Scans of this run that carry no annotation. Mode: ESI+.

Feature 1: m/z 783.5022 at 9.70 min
491.2622:100 403.2839:54 507.2579:49 184.0735:36 533.2714:32 355.2630:31 492.2637:25 315.1947:22 519.2884:19 404.2826:11 316.1953:10 520.2913:9 357.2783:7 335.2622:7 508.2530:7 243.0850:7 534.2845:7 149.1322:6 535.2816:6 289.1703:6 105.0704:5 135.1180:5 107.0879:5 319.2404:5 121.1018:4 493.2698:4 147.1176:4 716.4094:4

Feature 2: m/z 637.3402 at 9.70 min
581.2401:100 525.1798:48 337.0234:47 393.0867:46 582.2451:31 552.2726:17 526.1816:12 469.1176:12 147.1165:11 394.0906:8 583.2466:6 239.0481:5 553.2689:5 338.0266:4 295.1082:4 551.2642:3 227.0469:3 189.1599:3 493.2650:3 527.1801:2 607.2554:2 621.2647:2 479.2466:2 470.1210:2 177.0527:2 355.0385:2 133.1046:2 580.2540:2

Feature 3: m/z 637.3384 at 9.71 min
581.2409:100 337.0240:52 393.0872:50 525.1794:48 582.2453:37 552.2726:13 526.1822:13 469.1165:11 147.1159:10 394.0889:10 239.0470:8 338.0266:5 295.1095:5 583.2475:5 527.1840:4 470.1208:3 553.2729:3 189.1629:2 551.2585:2 449.1418:2 537.2467:2 260.9942:2 283.1090:2 579.2576:2 227.0472:2 163.0172:2 351.1713:2 133.1015:1

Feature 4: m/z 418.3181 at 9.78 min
136.0386:100 152.0346:51 154.0496:26 218.0790:17 180.0278:17 400.2810:15 232.1004:15 204.0639:14 108.0441:14 110.0593:10 246.1136:9 154.0258:9 236.0976:9 274.1418:8 135.1160:8 123.1183:8 95.0835:8 260.1284:8 247.2487:7 334.1978:7 149.1338:7 222.0818:7 278.1322:6 265.2546:6 248.1263:6 320.1915:6 164.0332:6 155.0542:6

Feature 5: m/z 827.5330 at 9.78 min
519.2984:100 403.2798:68 520.2998:46 305.9780:38 825.5248:33 404.2846:31 445.2890:30 331.1948:28 184.0739:22 549.2726:22 622.0338:21 125.0170:21 217.0306:20 336.2650:18 381.3179:17 445.3231:17 133.0991:17 385.2559:16 121.0596:16 147.1157:14 119.0901:14

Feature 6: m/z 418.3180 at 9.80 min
136.0387:100 152.0345:44 154.0483:28 108.0440:16 218.0816:14 180.0296:14 236.0928:12 250.1069:11 400.2836:11 222.0742:10 232.0975:9 204.0680:9 137.0418:9 260.1324:9 135.1159:9 246.1136:8 264.1259:7 278.1393:6 110.0579:5 206.0835:5 121.0990:5 153.0389:5 97.1014:5 274.1443:5 348.2195:4 234.1161:4 164.0342:4 220.0958:4

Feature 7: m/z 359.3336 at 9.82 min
95.0854:100 109.1008:83 81.0704:25 123.1186:21 281.2851:11 111.1111:9 97.1014:7 137.1314:7 124.1180:6 110.1011:5 82.0745:5 89.0411:5 91.0518:4 221.2288:4 207.2143:4 83.0849:4 225.2279:4 305.2845:4

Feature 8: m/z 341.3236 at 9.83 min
95.0849:100 109.1000:49 123.1127:21 81.0677:13 184.0716:11 97.1005:11 91.0529:6 137.1303:5 93.0707:5 281.2809:5 282.2933:4 192.1753:4 96.0856:4

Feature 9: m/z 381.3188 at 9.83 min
113.0587:100 95.0472:30 303.2665:15 221.1940:10 135.1156:9 285.2595:9 105.0688:9 133.0992:8 107.0853:8 107.0462:7 239.2031:7 159.1232:7 121.1005:7 145.0996:6 131.0885:6 95.0854:6 177.1632:6 151.1455:6 179.1002:5 215.1768:5 103.0419:5 147.1137:5 108.0509:5 203.1752:5 259.2466:5 187.1163:4 171.1113:4 91.0528:4

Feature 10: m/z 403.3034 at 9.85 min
113.0590:100 184.0717:41 125.0166:27 266.1756:27 95.0459:24 239.1961:20 137.0625:19 271.9375:15 225.1797:15 150.9420:14 117.9563:12 121.1017:11 262.8965:11 219.1306:11 191.1470:11 309.9415:11 373.9708:11 125.9846:11 321.2732:11 81.0653:11 120.0777:11 96.0858:10

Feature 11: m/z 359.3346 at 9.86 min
95.0843:100 109.1008:59 123.1164:21 81.0693:15 281.2841:10 97.1010:10 79.0556:7 268.2979:6 96.0893:6 103.0351:6 110.1067:5 263.2694:5 151.1454:4 166.1711:4

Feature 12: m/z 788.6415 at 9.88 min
403.2809:100 250.1775:65 404.2842:55 405.2860:28 266.1702:24 184.0754:17 236.1619:13 221.1738:12 178.1195:10 206.1498:10 251.1802:10 362.3033:7 150.0879:7 406.2947:6 248.1629:6 237.1638:5 273.1845:5 164.1018:5 192.1337:5 785.4814:4 185.0675:4 136.0711:4 267.1759:4 180.0975:3 335.2489:3 407.2865:3 220.1687:3 125.0220:3

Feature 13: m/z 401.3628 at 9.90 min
137.0588:100 177.0906:33 163.0751:11 191.1059:10 138.0627:7 109.0646:5 149.0952:5 151.0752:4 178.0934:3 121.0630:2 192.1094:2 135.0792:1 164.0808:1 137.0108:1 113.0591:1

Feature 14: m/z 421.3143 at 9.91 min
177.0903:100 137.0571:62 400.3338:60 138.0650:58 401.3384:51 136.0510:37 331.2174:31 178.0932:29 150.0681:25 313.2040:25 192.1097:13 109.0624:12 402.3386:12 332.2148:11 139.0687:9 152.0374:8 163.0744:8 349.2272:8 95.0800:7 109.1003:7 217.1234:7 154.0499:7 175.0718:6 144.0804:6 419.3130:6 204.1102:6 191.1090:6 108.0561:6

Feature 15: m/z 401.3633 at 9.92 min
137.0592:100 177.0909:28 191.1061:12 163.0748:10 138.0624:9 151.0749:5 109.0640:4 178.0952:4 149.0955:3 121.0636:2 162.0647:1 164.0786:1 192.1100:1 111.1167:1 159.0812:1

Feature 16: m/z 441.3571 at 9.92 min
158.0337:100 305.2819:35 159.0369:13 199.0764:12 160.0486:9 306.2801:6 422.3108:5 176.9845:5 149.1310:5 104.0551:5 221.1190:4 121.1014:4 289.1079:4 171.1172:4 133.0937:4 191.1840:4 165.0875:4 203.9992:4 137.0964:3

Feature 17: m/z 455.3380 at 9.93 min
173.0206:100 174.0244:8 143.0910:5 214.0511:5 99.9839:4 397.3314:4 282.2704:3 283.2639:3 216.8987:3 282.9495:3 305.2781:3

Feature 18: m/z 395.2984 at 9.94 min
174.9904:100 189.0045:93 177.0035:26 131.0010:25 176.9887:24 185.0092:23 173.0102:23 191.0026:22 148.9610:20 157.0135:19 158.9945:18 170.9945:17 203.0182:17 181.0512:16 116.9705:15 179.0035:14 149.0096:14 145.0157:12 161.0085:12 331.1801:12 142.9988:11 213.0439:11 118.9721:10 199.0272:10 173.1151:10 187.0174:9 217.0393:9 140.9874:9

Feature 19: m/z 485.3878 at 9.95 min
483.3730:100 483.3442:69 406.2698:30 468.3679:28 183.0850:22 202.0669:21 224.1112:21 209.9624:21 383.2125:21

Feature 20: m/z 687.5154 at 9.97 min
335.2196:100 391.2465:51 684.4538:20 267.1564:18 184.0741:18 392.2472:17 313.2709:16 685.4558:16 575.4930:15 133.9739:15

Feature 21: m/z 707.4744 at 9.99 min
184.0732:100 185.0757:20 335.2581:11 211.1339:9 193.1229:6 545.3842:5 186.0759:5 285.1680:4 336.2623:3 261.2189:3 267.1538:2 124.9998:2 119.0839:2 95.0850:2 149.1283:1 125.0997:1 104.1042:1 355.1696:1 429.2133:1 105.0671:1 546.3967:1 547.3868:1 264.2635:1 189.1252:1

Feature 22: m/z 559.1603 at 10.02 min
223.0639:100 358.0657:77 286.0049:73 225.0469:66 357.0692:66 227.0361:61 301.0550:58 302.0562:54 285.0108:45 226.0412:38 299.0619:38 163.1476:36 287.0073:35 267.0077:33 356.0829:33 279.2595:29 324.0490:26 167.0587:26 303.0203:24 421.2998:24 163.1203:23 223.1404:23 150.0492:22 300.0598:22 305.0165:22

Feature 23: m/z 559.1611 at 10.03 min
227.0384:100 301.0591:85 357.0725:83 226.0449:80 225.0443:78 287.0081:73 300.0627:68 299.0610:59 358.0678:57 286.0077:48 356.0685:42 285.0099:41 224.0632:38 223.0546:34 119.0856:34 371.0986:26 355.0797:26 302.0626:26 268.9969:25 374.0805:23 283.0518:21 303.0289:21 282.0567:20 266.9904:19 288.0074:19 209.0354:18 303.0537:18 207.0359:15

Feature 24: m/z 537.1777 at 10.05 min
355.0702:100 285.0097:94 299.0613:88 225.0430:78 223.0635:64 356.0695:33 286.0098:24 303.0193:23 266.9996:19 300.0620:17 226.0443:16 357.0675:16 224.0641:14 287.0083:14 167.0564:14 301.0583:13 371.0984:13 281.0515:12 227.0358:8 207.0321:8 373.0839:8 304.0197:7 268.9789:7 359.0276:6 268.0020:6 282.0486:5 149.0452:4 372.1003:3

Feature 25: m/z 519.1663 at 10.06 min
299.0627:100 167.0559:40 300.0673:27 344.9766:25 225.0425:17 281.0499:14 301.0620:12 283.0304:10 359.0273:10 149.0458:10 345.9764:10 282.0538:8 239.0939:7 223.0641:7 168.0581:7 284.0295:6 227.0385:5 415.0324:5 285.0276:4 169.0503:4 207.0267:4 360.0403:3 226.0450:3 326.9659:3 355.0720:3 416.0364:3 346.9560:3 346.9808:3

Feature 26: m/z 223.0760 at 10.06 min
209.0075:100 191.0047:73 155.9726:71 207.0337:53 105.0707:36 169.0336:35 132.9566:32 133.0140:31 211.0130:30 192.0060:24 171.0105:22 171.0366:21 178.9573:20

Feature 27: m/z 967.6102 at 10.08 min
827.4825:100 659.3618:93 828.4954:35 139.0390:31 167.1395:31

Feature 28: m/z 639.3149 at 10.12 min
565.2422:100 566.2484:39 580.2676:18 465.2285:18 480.2518:15 607.2486:9 521.2559:9 581.2728:8 503.2481:8 608.2593:7 481.2545:6 567.2475:6 466.2291:4 479.2460:4 579.2704:3 537.2495:3 637.2983:2 504.2473:2 522.2638:2 279.2723:2 547.2325:2 609.2499:1 543.4114:1 582.2605:1 421.2314:1 492.2380:1 538.2513:1 193.0866:1

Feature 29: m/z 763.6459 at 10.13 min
379.2817:100 407.3126:47 380.2862:22 408.3163:16 250.1792:5 335.2594:5 149.0952:5 581.4112:4 236.1611:4 381.2868:3 201.1638:3 307.2301:3 220.1674:2 145.0999:2 184.0734:2 221.1708:2 229.1603:2 362.3046:2 582.4257:2 279.2647:2 404.2818:2 403.2847:2 266.1844:1 653.4130:1 135.1140:1 203.1790:1 173.1273:1 355.2631:1

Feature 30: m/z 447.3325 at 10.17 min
149.0963:100 387.2905:32 333.2410:20 121.1059:16 388.2873:13 444.2798:13 150.0985:13 151.0757:11 122.1100:9 152.0312:9 175.0841:9 342.7673:9

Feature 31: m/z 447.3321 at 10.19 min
387.2882:100 149.0947:83 150.1028:43 107.0842:37 109.1021:35 136.0401:29 95.0846:27 388.2916:26 305.2916:26 165.0903:24 165.0661:23 287.2733:23 193.0851:22 121.1060:20 152.0345:19 133.1007:19 205.1950:19 111.0806:17 183.0430:17 145.0138:16 135.1176:15 163.1289:15 225.0363:15 189.1322:14 139.0360:14 219.1424:14 210.0784:14 377.0857:14

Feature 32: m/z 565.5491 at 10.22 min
265.2532:100 247.2422:71 135.1160:38 149.1326:32 109.1014:24 163.1483:22 121.1006:22 177.1636:20 139.1097:19 266.2578:19 153.1270:18 95.0849:15 107.0845:13 191.1801:12 167.1445:12 205.1947:11 125.0971:11 529.4967:11 248.2450:10 111.1159:10 181.1590:10 195.1754:10 209.1889:10 137.1317:10 97.0999:9 123.1158:8 111.0800:7 165.1637:7

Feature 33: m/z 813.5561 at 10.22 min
519.2971:100 535.2885:93 184.0726:44 811.4983:39 520.2997:31 536.2990:20 317.2099:11 445.2968:10 521.3069:9 811.5913:8 335.2573:8 810.4504:7 537.2931:7 243.0814:7 280.0297:7 299.1968:6 447.6992:6 795.5056:6 796.5165:6 519.2037:6 197.1358:5 286.9986:5 440.2195:5 185.1324:5 259.2083:5 163.0740:5

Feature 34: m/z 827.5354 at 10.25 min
549.2726:100 447.3089:84 519.2953:64 448.3130:37 550.2702:30 551.2788:22 825.4798:21 184.0730:18 331.1895:17 520.2986:16 521.3108:14 105.0694:12 825.5402:10 491.2675:10 747.0091:10 403.2813:10 824.5206:10 243.0831:10 571.4788:10 305.9809:9 401.2670:9 333.2033:9 313.2730:9 809.4869:8 323.1964:8 332.1967:8 387.2926:8 685.0321:7

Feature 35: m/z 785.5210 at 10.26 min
491.2640:100 783.4597:59 535.2892:43 184.0726:36 492.2650:32 536.2937:20 405.2962:14 317.2101:12 519.2870:11 313.2726:8 509.2751:8 493.2651:8 243.0852:7 505.2473:7 307.2220:6 127.0370:4 91.0392:4 357.1560:4 403.2942:4 658.4791:4 504.2858:4 159.1162:3 259.2030:3 333.2508:3 623.4391:3 507.2629:3 365.2358:3 145.1007:3

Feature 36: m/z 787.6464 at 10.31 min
405.2991:100 785.4800:70 406.3026:28 491.2636:19 184.0739:18 535.2908:7 403.2820:6 401.3031:4 492.2652:4 407.3029:4 405.2331:4 491.3741:4 185.0437:3 217.1642:3 317.2092:3 307.2312:3 137.0614:3 437.2057:2 291.2020:2 404.2796:2 519.2901:2 337.2778:2 243.0861:2 105.1105:2 785.1620:2 232.7478:2 93.0695:2

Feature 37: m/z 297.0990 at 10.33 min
283.0305:100 266.9996:95 225.0422:43 265.0205:24 284.0371:23 226.0427:19 281.0483:17 227.0208:16 268.9921:13 285.0315:12 227.0408:12 267.9966:10 248.9909:8 250.9842:7 228.8933:7 223.0352:6 287.0080:6 247.0172:5 264.9881:5 229.0058:5

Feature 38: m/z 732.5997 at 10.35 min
184.0741:100 280.2627:70 262.2534:43 263.2377:29 552.4960:22 268.2666:18 245.2284:17 553.5035:15 250.2557:14 281.2550:13 534.4876:13 191.1813:12 169.1623:12 298.2820:10 405.3003:9 185.0724:9 272.2547:9 254.2450:9 273.2627:9 177.0516:8 264.2419:8 105.0695:7 516.4756:7 209.1887:7 656.2663:7 121.1018:6 700.3057:6 269.2682:6

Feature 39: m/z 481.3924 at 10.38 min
224.9140:100 200.1927:88 284.9357:85 376.0625:82 189.0143:80 195.0675:79 283.2735:79 176.9927:76 355.9948:74

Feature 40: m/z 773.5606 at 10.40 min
611.4673:100 335.2600:90 259.2059:87 333.2430:54 612.4664:39 241.1952:21 147.1172:18 145.1016:18 336.2649:18 135.1172:18 260.2092:17 133.1028:15 159.1175:14 121.1009:14 261.2209:13 613.4751:13 173.1315:12 161.1333:12 593.4557:12 185.1330:12 334.2443:12 175.1479:10 107.0848:10 231.2121:9 171.1153:8 157.1031:8 519.4260:8 95.0849:8

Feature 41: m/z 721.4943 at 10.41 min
465.2136:100 184.0712:98 379.2081:93 187.0265:92 497.3152:70 201.0441:62 237.1174:57 377.1992:55 197.0481:54 498.3123:53 223.0974:49 215.0541:48 189.0218:46 338.1115:45 337.2021:45 339.1768:44 361.2085:44 183.0302:44 225.0777:43 341.1520:38 239.0962:37 207.0314:36 337.1557:36 173.0142:36 209.0796:35 439.2416:33 229.0784:32 271.0493:32

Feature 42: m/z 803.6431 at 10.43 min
421.2932:100 405.2979:73 422.2938:26 406.3009:18 184.0724:9 419.2763:7 285.2406:6 361.2731:4 407.3077:3 313.2710:3 423.3030:3 125.0230:2 283.9945:2 644.4595:2 266.9947:2 360.2263:1 285.1902:1 261.2194:1 420.2795:1 423.1985:1 538.2443:1 367.2459:1 406.2422:1 262.2567:1 289.1790:1

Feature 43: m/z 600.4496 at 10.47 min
221.1542:100 165.0921:55 203.1416:37 340.2390:31 440.2884:28 247.1689:20 352.2399:20 299.2003:19 234.1613:18 163.1101:18 157.1006:17 145.0988:14 274.1914:14 222.1542:14 159.1144:14 312.2116:14 105.0695:13 171.1169:12 181.1227:12 207.1418:12 287.2027:11 135.1171:11 313.2150:11 193.1218:11 183.1151:10 427.2869:10 325.2189:9 441.2971:9

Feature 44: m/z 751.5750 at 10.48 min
313.2752:100 259.2057:89 161.1324:34 333.2428:34 241.1944:30 260.2122:23 314.2809:23 159.1162:22 239.2387:21 334.2488:21 175.1493:20 147.1155:18 231.2097:16 242.1933:15 185.1331:15 589.4787:15 199.1455:13 184.0737:12 93.0683:12 149.1277:11 121.0996:10 173.1315:10 315.2752:10 497.4380:8 231.1717:8 313.2075:8 257.2501:7 351.2306:7

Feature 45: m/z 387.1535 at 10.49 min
167.0561:100 299.0653:71 149.0456:34 283.0302:34 300.0632:24 168.0545:18 147.0649:15 281.0483:15 225.0432:12 176.9689:12 178.9627:11 265.0223:9 301.0593:9 169.0522:7 285.0321:7 267.0051:6 150.9693:5 284.0291:5 236.9909:5 282.0555:5 107.0873:5 149.9449:5 226.0438:4 369.3550:4 143.9548:4 197.0814:4

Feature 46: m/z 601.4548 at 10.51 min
221.1538:100 165.0914:52 203.1433:30 340.2398:21 222.1571:18 247.1695:14 181.1218:14 287.2003:13 440.2920:13 145.1014:13 163.1118:11 352.2397:11 157.1011:10 159.1170:9 147.0801:9 151.0758:9 207.1382:9 325.2169:8 171.1168:8 427.2839:8 299.2006:8 185.1329:8 119.0849:7 197.1323:7 133.1007:7 183.1168:7 234.1612:7 211.1477:7

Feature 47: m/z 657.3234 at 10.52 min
613.3014:100 625.2659:81 597.2693:78 538.2531:61 581.2772:56 598.2794:53 537.2543:52 614.3027:44 511.2623:41 582.2816:37 553.2903:32 509.2597:31 494.2603:28 510.2628:27 479.2441:27 554.2848:26 521.2531:26 495.2667:25 539.2604:24 599.2792:22 495.2400:19 522.2532:18 496.2502:17 615.3148:16 555.2538:16 626.2719:15 526.2959:15 480.2472:14

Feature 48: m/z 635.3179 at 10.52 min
575.2654:100 576.2682:30 547.2734:13 577.2657:11 607.2758:11 608.2964:9 475.2131:9 589.2361:6 474.2060:5 548.2568:5 473.1969:5 487.2068:4 501.2254:4 447.2154:3 603.2530:3 529.2200:3 519.2012:2 181.1239:2 580.2800:2 459.2150:2 461.2085:2 578.2626:2 603.3033:2 210.1435:2 476.2112:2 579.2451:2 389.2358:2 445.2037:2

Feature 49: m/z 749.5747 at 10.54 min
313.2776:100 259.2062:98 241.1956:36 333.2380:36 175.1489:31 161.1331:31 589.4840:31 131.0875:31 747.5031:25 385.2788:22 231.2131:20 149.1323:19 313.2228:19 184.0785:17 394.3169:14 147.1178:14 135.1181:13 314.2717:13 195.1395:13 351.2492:13 585.3754:13 340.2680:13 339.1561:12 337.2581:12 227.1466:12 315.2266:12 585.4651:11 652.4571:11

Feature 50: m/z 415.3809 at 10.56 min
151.0754:100 191.1077:43 177.0932:15 152.0787:10 161.1320:8 205.1239:7 123.0798:6 255.2101:6 273.2208:5 192.1143:3 145.1039:3 163.1124:2 176.0830:2 173.0941:2 131.0854:2 119.0832:2 165.0909:2 317.1782:2 206.1264:2 147.1169:1 121.0663:1 135.0810:1 190.1023:1 159.1247:1 175.1492:1 333.1609:1

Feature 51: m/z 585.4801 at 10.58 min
109.1012:100 159.1175:97 173.1313:94 145.1000:83 133.1015:72 307.2278:65 175.1459:60 185.1327:58 335.2588:58 221.1539:55 149.1327:53 147.1165:51 157.1016:49 161.1330:49 131.0853:48 187.1504:48 261.2226:47 119.0836:47 259.2061:47 309.2459:46 135.1158:43 105.0708:42 567.4426:41 121.1007:38 215.1785:38 171.1189:37 558.0214:36 203.1430:35

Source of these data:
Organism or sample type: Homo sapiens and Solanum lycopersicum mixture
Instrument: maXis
Material: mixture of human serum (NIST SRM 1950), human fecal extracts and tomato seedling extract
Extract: 70/30 methanol/water, SPE Oasis HLB
Serum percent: 0
Dataset: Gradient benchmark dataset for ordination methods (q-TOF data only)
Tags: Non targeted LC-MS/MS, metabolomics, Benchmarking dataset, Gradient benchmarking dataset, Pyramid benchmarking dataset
